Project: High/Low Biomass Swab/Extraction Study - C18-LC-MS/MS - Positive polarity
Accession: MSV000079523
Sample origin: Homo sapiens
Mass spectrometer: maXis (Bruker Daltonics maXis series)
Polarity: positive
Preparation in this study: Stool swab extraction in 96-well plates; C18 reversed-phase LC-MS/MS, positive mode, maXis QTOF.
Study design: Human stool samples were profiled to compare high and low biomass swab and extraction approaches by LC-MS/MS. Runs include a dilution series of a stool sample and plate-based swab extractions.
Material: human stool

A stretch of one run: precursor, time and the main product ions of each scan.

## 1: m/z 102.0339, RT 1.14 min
100.0278, 30
97.0260, 92
95.0837, 8
91.9460, 25
88.0238, 67
84.9579, 35
79.0189, 100

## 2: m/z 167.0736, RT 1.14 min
165.0504, 42
164.0405, 35
163.0286, 44
162.0097, 27
158.0809, 81
157.0627, 49
157.0328, 41
153.0292, 41
151.0760, 40
149.9669, 100
149.1274, 32
147.0684, 34
144.9612, 43
143.1027, 29
139.8276, 39
138.9919, 33
138.0652, 41
131.0706, 39
125.9843, 63
124.9902, 36
124.9658, 30
123.0176, 35
122.1107, 50
121.0646, 37
120.0760, 30
108.0883, 34
107.0881, 30
105.0344, 44
102.0826, 45
100.9886, 29
100.0419, 44
99.0798, 37
97.9916, 55
84.9576, 40

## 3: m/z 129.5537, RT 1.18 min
127.0503, 100
126.0416, 27
119.0434, 55
117.0496, 48
113.0605, 80
112.0851, 13
112.0072, 39
111.0812, 41
111.0459, 50
102.8958, 4
101.0567, 62
95.0449, 14
78.9984, 44

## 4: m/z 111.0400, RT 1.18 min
109.0413, 71
109.0267, 100
100.0459, 8
97.0287, 71
88.0234, 64
87.0060, 76
79.0179, 73

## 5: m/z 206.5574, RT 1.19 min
203.0924, 43
199.0777, 70
197.0464, 63
195.0522, 100
192.0741, 48
189.0524, 90
187.0321, 66
186.0630, 42
183.0995, 47
179.0013, 42
173.0793, 43
171.0633, 52
170.9983, 41
168.0731, 39
167.9107, 66
161.0653, 60
160.9814, 42
158.9972, 45
155.0757, 50
154.9816, 38
150.9856, 37
147.1214, 50
147.0467, 59
146.0334, 65
145.0189, 78
143.1072, 50
131.0069, 48
129.0503, 37
123.1146, 46
109.0660, 54
105.0316, 57
103.0653, 38
100.9588, 53
100.0777, 50
98.9868, 55
83.0970, 55

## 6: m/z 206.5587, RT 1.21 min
205.0522, 61
204.0541, 9
203.0584, 75
202.0228, 25
201.0716, 12
197.0520, 53
197.0157, 40
195.0449, 89
191.1054, 58
187.0702, 42
187.0376, 55
186.0627, 72
184.0828, 100
179.0199, 84
177.0806, 67
170.0922, 42
168.0576, 32
165.1092, 53
161.0596, 38
160.9990, 39
160.9788, 75
159.9815, 62
158.0610, 76
149.1031, 73
146.0599, 55
143.1051, 65
138.0465, 52
123.0418, 44
117.0862, 67
105.0364, 20
101.0527, 68

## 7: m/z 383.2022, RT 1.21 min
375.0854, 37
356.1136, 27
350.2253, 24
349.2325, 22
331.2153, 24
321.1025, 23
308.1362, 29
307.0796, 25
306.0979, 27
305.1838, 29
304.1531, 22
297.2476, 28
283.0587, 30
279.0988, 26
278.0800, 39
272.1082, 31
265.0865, 26
247.0564, 30
235.0587, 23
225.1097, 73
224.0938, 43
223.0942, 100
215.0736, 36
211.1004, 34
209.0803, 39
206.0726, 28
194.0105, 27
185.1283, 26
184.1038, 30
183.1000, 40
181.0861, 28
157.0851, 31
155.0757, 25
128.0697, 29
105.0290, 41
85.1008, 30

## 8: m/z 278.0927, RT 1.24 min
269.0864, 28
267.0519, 34
259.1063, 28
259.0616, 25
243.1237, 24
243.0820, 28
238.9711, 30
237.0634, 47
232.0417, 27
231.0222, 29
221.0777, 23
221.0430, 37
220.0590, 26
219.0523, 100
218.9431, 24
213.9264, 45
210.0936, 30
207.0614, 23
205.1035, 26
204.0968, 28
200.9167, 26
195.1338, 29
194.0882, 33
191.0597, 52
185.0705, 30
184.0263, 41
181.0206, 28
176.9775, 33
168.0293, 27
167.0848, 34
160.9310, 29
147.0612, 32
143.1060, 35
114.9490, 28
99.0818, 38
95.0489, 29

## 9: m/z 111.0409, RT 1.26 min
111.0449, 100
106.0353, 42
100.9828, 12
100.0121, 75
99.0125, 59
97.1283, 17
97.1008, 65
97.0314, 46
96.9657, 33
93.0724, 53
88.0252, 61
87.0041, 90

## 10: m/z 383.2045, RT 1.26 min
383.2073, 17
381.1542, 15
380.9649, 13
379.0542, 14
357.1161, 15
315.0710, 13
313.2126, 17
302.0659, 15
297.0831, 17
295.2047, 13
283.0787, 13
260.1697, 13
257.1385, 15
256.0557, 13
246.0948, 15
244.1555, 13
244.0468, 17
243.1283, 22
239.0350, 14
225.1102, 68
224.0954, 16
223.0926, 29
223.0240, 13
222.0749, 13
222.0512, 14
205.0379, 15
197.0408, 12
184.0073, 13
183.1009, 100
181.1142, 18
181.0767, 15
181.0205, 18
173.0505, 15
166.0122, 16
157.0851, 12
123.0825, 17

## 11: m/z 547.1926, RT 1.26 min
505.1049, 22
503.0917, 21
485.3158, 20
469.0386, 24
417.1395, 22
403.1019, 22
387.1854, 24
381.0930, 26
373.0436, 27
365.1903, 25
365.1552, 31
363.2173, 19
353.1185, 22
348.1744, 21
348.1151, 24
343.0295, 21
338.1019, 48
337.1631, 22
337.1061, 100
327.0941, 23
315.0287, 21
285.0054, 20
283.8218, 19
283.0453, 20
272.0360, 22
257.0684, 20
247.0251, 21
239.0565, 18
236.1726, 28
234.0174, 22
233.0391, 20
230.0470, 21
227.0204, 20
196.0290, 19
139.0364, 20
99.0818, 21

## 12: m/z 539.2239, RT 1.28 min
520.1253, 16
519.1736, 18
519.1283, 14
477.1248, 14
426.0647, 17
414.0848, 20
411.7577, 27
411.1326, 15
404.1721, 27
398.1432, 14
383.1058, 17
375.1737, 15
365.1414, 17
365.1328, 16
363.1109, 18
354.1538, 14
338.1131, 69
337.1047, 100
335.9774, 15
331.1552, 15
318.0634, 16
315.0531, 14
313.2067, 14
290.0452, 16
267.0580, 14
265.0539, 14
241.0987, 22
226.0716, 17
225.1093, 37
225.0811, 18
217.0519, 18
205.0378, 13
191.0311, 21
181.0552, 18
172.0710, 14
164.9660, 18

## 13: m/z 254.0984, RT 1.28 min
254.0949, 100
239.1640, 35
239.1270, 54
236.0869, 38
235.0311, 38
234.9336, 33
232.1020, 43
231.0189, 33
225.9610, 46
221.0685, 52
219.2072, 35
207.0698, 50
197.1160, 38
196.0289, 62
194.1073, 40
193.1280, 55
190.8333, 38
186.0788, 38
186.0246, 43
178.0766, 54
172.0952, 39
167.0884, 71
166.0787, 32
163.0760, 62
161.0544, 49
155.1102, 49
150.0489, 45
141.0881, 35
138.1329, 33
133.9703, 55
133.0812, 43
125.1146, 40
125.0635, 58
106.0352, 45
100.0339, 35
81.0186, 69

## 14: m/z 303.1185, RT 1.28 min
287.1540, 48
283.1755, 54
266.1426, 51
263.0774, 100
263.0487, 54
259.1155, 50
255.0670, 54
251.1291, 50
245.1057, 61
245.0011, 51
243.0593, 90
239.0594, 61
235.0799, 46
233.0753, 53
229.0370, 53
227.0545, 60
225.9820, 46
214.0483, 48
203.1008, 68
199.0629, 51
197.0490, 49
189.0413, 48
183.1075, 51
173.0504, 52
171.0320, 48
161.0973, 53
144.9924, 44
141.0786, 59
137.0601, 67
137.0205, 50
130.1525, 45
123.0395, 64
114.0965, 64
105.0731, 45
94.0435, 52
93.0704, 46

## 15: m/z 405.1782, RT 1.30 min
403.0897, 42
385.0580, 53
373.1240, 50
365.1360, 46
361.1360, 43
346.1738, 46
333.1228, 40
315.1450, 41
294.6787, 49
293.8806, 54
291.1128, 53
273.0994, 45
263.0812, 58
258.0957, 43
257.0841, 52
249.1105, 41
246.0772, 43
245.0917, 92
245.0710, 67
243.1251, 43
239.0871, 46
224.0911, 48
223.1308, 54
221.0449, 39
210.1020, 40
209.0946, 49
199.0686, 50
197.0770, 50
183.1425, 57
181.0484, 51
171.1360, 41
167.0667, 66
166.0480, 46
163.0793, 100
149.0715, 43
121.0234, 39

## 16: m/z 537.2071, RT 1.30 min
445.1852, 10
433.1171, 12
419.9761, 10
418.0836, 11
405.1520, 12
397.1521, 14
396.7758, 10
390.0483, 11
378.1399, 12
375.1122, 11
365.1370, 15
354.1053, 13
339.1123, 16
338.1566, 13
338.1117, 39
337.1036, 100
335.1034, 10
315.1132, 11
311.1202, 15
309.1105, 13
282.0893, 13
281.1651, 10
278.0798, 15
276.9835, 11
267.0971, 12
259.1604, 11
233.9321, 11
231.0794, 12
226.1076, 12
225.1088, 15
217.0959, 10
203.0102, 13
197.0524, 12
185.1417, 14
180.9910, 11
177.1069, 13

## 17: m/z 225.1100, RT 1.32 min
225.1103, 100
215.0911, 13
209.1531, 39
207.1008, 28
206.1194, 17
202.8715, 13
191.1109, 20
190.1008, 13
189.1268, 20
185.0769, 20
184.1054, 14
183.0996, 17
182.0814, 15
179.1077, 13
173.1264, 13
167.0704, 26
165.1306, 12
165.0573, 17
161.0958, 25
156.0974, 12
156.0812, 12
153.0604, 12
149.0963, 17
144.0270, 13
141.0922, 16
138.0933, 12
137.0625, 13
136.9462, 12
133.1088, 12
130.0415, 15
127.1176, 12
125.0634, 12
112.9899, 12
108.0760, 14
107.0861, 12
103.0390, 15

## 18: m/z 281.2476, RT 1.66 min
281.2509, 90
265.0284, 44
263.2365, 89
262.1877, 94
257.0494, 43
253.2501, 64
245.2262, 61
225.1895, 49
221.1830, 55
219.2155, 57
219.1575, 47
199.1368, 51
193.1614, 52
174.0853, 43
173.1317, 48
171.1414, 45
163.0732, 85
153.1334, 44
150.0247, 53
147.1143, 60
137.1314, 62
137.1018, 45
137.0696, 47
135.1159, 72
131.0934, 50
127.0817, 43
125.0977, 100
111.1168, 43
111.0771, 44
107.0886, 45
101.0568, 78
99.0799, 69
97.1005, 69
95.0859, 82
89.0617, 43
83.0850, 73

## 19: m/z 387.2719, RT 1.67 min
387.2725, 100
385.2571, 14
368.2552, 2
367.2402, 3
353.2604, 2
343.7110, 2
340.2494, 2
336.8638, 4
329.0676, 3
294.1910, 2
288.2367, 2
284.2138, 2
265.8833, 2
254.2201, 2
251.1702, 2
243.1686, 2
241.2564, 2
240.0905, 2
239.8349, 2
231.1792, 2
231.1430, 2
229.0848, 2
223.0947, 2
217.1077, 2
209.1004, 2
207.1364, 2
205.0835, 2
203.1916, 3
161.1340, 2
149.1104, 2
147.0394, 2
129.0729, 2
127.1063, 2
125.1290, 2
107.0696, 2
79.0532, 2

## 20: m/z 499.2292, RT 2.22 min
497.4308, 3
497.3793, 8
497.3091, 4
497.2778, 6
497.2658, 6
496.8219, 4
496.3230, 3
496.2476, 3
481.2422, 4
479.3773, 4
478.2549, 3
462.3627, 3
401.2758, 3
385.2299, 4
337.0828, 4
317.0964, 3
273.1357, 4
268.1602, 5
268.1120, 3
267.1564, 14
262.1140, 16
262.0459, 3
261.1105, 100
259.0891, 6
257.1194, 3
255.1021, 4
254.0974, 6
203.0273, 3
195.1226, 3
185.0417, 3
182.0518, 3
181.0492, 4
175.1150, 4
174.8415, 3
155.1500, 4
102.0686, 4

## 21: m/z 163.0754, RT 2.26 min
163.0785, 100
121.0737, 27
120.0608, 29
107.0861, 28
107.0635, 30
106.0455, 25
105.0331, 53

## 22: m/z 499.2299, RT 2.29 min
497.3738, 4
497.3165, 7
497.2776, 11
497.1912, 6
496.3363, 4
496.1943, 3
459.2810, 4
347.1252, 3
343.0772, 3
341.0842, 4
317.0850, 3
281.0951, 3
269.1383, 4
268.1595, 4
268.1129, 8
267.2044, 5
267.1599, 12
264.1743, 3
263.1145, 6
262.1124, 15
261.1107, 100
259.9100, 3
259.0866, 5
255.0671, 3
242.0847, 4
232.1263, 3
229.1330, 3
227.0853, 4
221.1071, 3
215.1464, 4
209.0601, 3
185.0845, 3
181.0484, 8
177.1070, 3
125.0191, 4
115.0406, 3

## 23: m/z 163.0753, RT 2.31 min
163.0777, 100
123.0684, 19
105.0339, 90
93.0456, 27

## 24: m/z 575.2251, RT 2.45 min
573.3679, 17
573.2834, 6
572.4186, 9
541.3231, 6
539.4420, 6
537.1909, 7
507.1454, 8
445.3079, 7
365.1947, 7
365.1349, 9
349.1440, 6
341.1620, 6
338.1041, 33
337.1062, 100
336.1058, 10
335.1728, 6
334.2131, 6
327.1163, 6
311.1420, 6
293.1354, 6
289.0682, 7
282.0265, 6
262.1107, 9
261.1107, 62
259.0887, 13
258.0899, 6
254.1065, 10
252.1485, 6
243.1722, 7
219.1077, 6
203.0475, 6
143.1077, 7
133.0471, 7
117.0713, 6
115.1091, 6
111.1107, 6

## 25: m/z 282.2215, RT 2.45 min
282.2229, 100
280.0168, 7
267.1497, 6
266.1206, 9
265.1451, 8
263.1289, 8
239.1430, 9
239.0754, 7
238.2461, 7
237.1181, 6
227.1976, 6
223.0927, 7
215.0681, 7
212.1420, 9
211.1413, 8
200.1263, 7
198.1019, 5
192.1048, 9
186.1091, 14
172.0323, 9
168.0631, 5
167.1390, 7
163.0721, 9
159.1153, 6
150.0273, 8
137.1349, 10
130.9502, 8
123.0774, 9
110.0695, 9
109.1017, 8
102.0647, 8
101.0579, 8
97.0638, 6
95.0897, 5
93.0687, 7
83.0845, 9

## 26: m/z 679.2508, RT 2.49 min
677.5370, 6
677.4633, 9
677.3922, 8
676.5081, 6
675.9503, 6
608.0888, 6
533.3910, 5
525.3675, 6
511.0119, 7
445.2950, 7
397.2162, 7
389.2484, 7
375.0012, 6
366.1407, 51
365.1368, 100
355.1917, 7
342.2239, 6
338.1087, 15
337.1781, 6
337.1057, 91
321.2312, 6
316.7924, 6
297.1897, 6
294.1948, 8
284.8145, 6
273.1890, 8
266.1171, 6
265.1695, 8
261.1063, 15
242.1221, 5
207.1318, 11
205.1236, 7
165.0557, 7
117.0898, 6
101.0597, 23
81.0331, 7

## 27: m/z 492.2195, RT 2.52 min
483.8020, 5
476.4093, 6
450.2256, 5
428.3297, 5
421.2162, 5
355.2441, 6
311.1768, 7
305.1354, 5
282.1264, 5
268.1611, 5
267.1556, 6
264.1068, 5
262.1131, 28
261.1106, 100
255.1659, 6
254.1011, 39
252.1269, 6
248.1422, 6
236.1729, 6
215.1496, 5
213.1102, 5
200.1285, 5
186.1117, 5
183.0944, 5
173.0964, 9
172.0942, 24
171.9800, 7
169.0593, 5
167.9896, 5
164.8106, 6
161.0294, 5
133.0883, 5
124.0918, 5
117.0863, 6
109.0248, 5
92.0491, 5

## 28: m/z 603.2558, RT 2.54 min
601.6006, 6
601.4681, 12
564.3918, 7
546.3442, 7
545.2249, 7
543.3787, 6
539.1787, 6
525.3450, 6
442.3131, 7
367.1440, 11
366.1378, 38
365.8713, 6
365.2099, 6
365.1368, 100
345.0916, 6
337.1062, 17
320.1917, 8
293.1320, 8
281.1657, 6
272.2038, 7
267.1595, 7
267.1302, 9
262.1237, 13
261.1105, 38
260.8152, 6
249.2209, 7
233.1153, 6
223.0986, 6
214.1566, 7
194.1521, 6
166.0919, 6
163.9109, 6
145.0143, 6
104.1055, 6

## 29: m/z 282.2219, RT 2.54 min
282.2210, 100
280.0034, 3
279.1690, 7
265.2520, 4
265.1613, 5
265.1355, 3
264.1974, 4
263.1256, 5
247.2381, 4
243.1349, 4
241.1240, 3
239.1307, 5
228.1335, 4
227.1257, 4
224.1571, 4
223.2056, 4
223.1458, 5
223.1165, 7
212.1362, 4
211.1333, 7
210.1211, 3
209.0950, 4
201.1284, 6
186.1143, 6
180.0671, 4
170.0950, 6
149.0257, 5
134.0926, 9
110.9892, 5
101.0629, 6
95.0819, 7
80.9508, 7

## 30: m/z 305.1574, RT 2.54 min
305.1608, 100
303.1578, 11
303.1202, 13
290.0730, 12
288.1731, 10
288.1427, 7
287.2322, 10
286.0608, 8
259.8752, 13
255.1565, 6
244.1342, 9
242.8436, 12
239.0969, 11
238.0749, 20
235.8309, 8
220.0674, 48
207.0874, 22
201.1481, 14
199.9402, 11
191.8871, 12
189.1019, 15
173.0482, 11
169.0517, 11
163.1025, 9
153.0868, 11
152.0431, 12
106.0682, 14
90.0194, 12
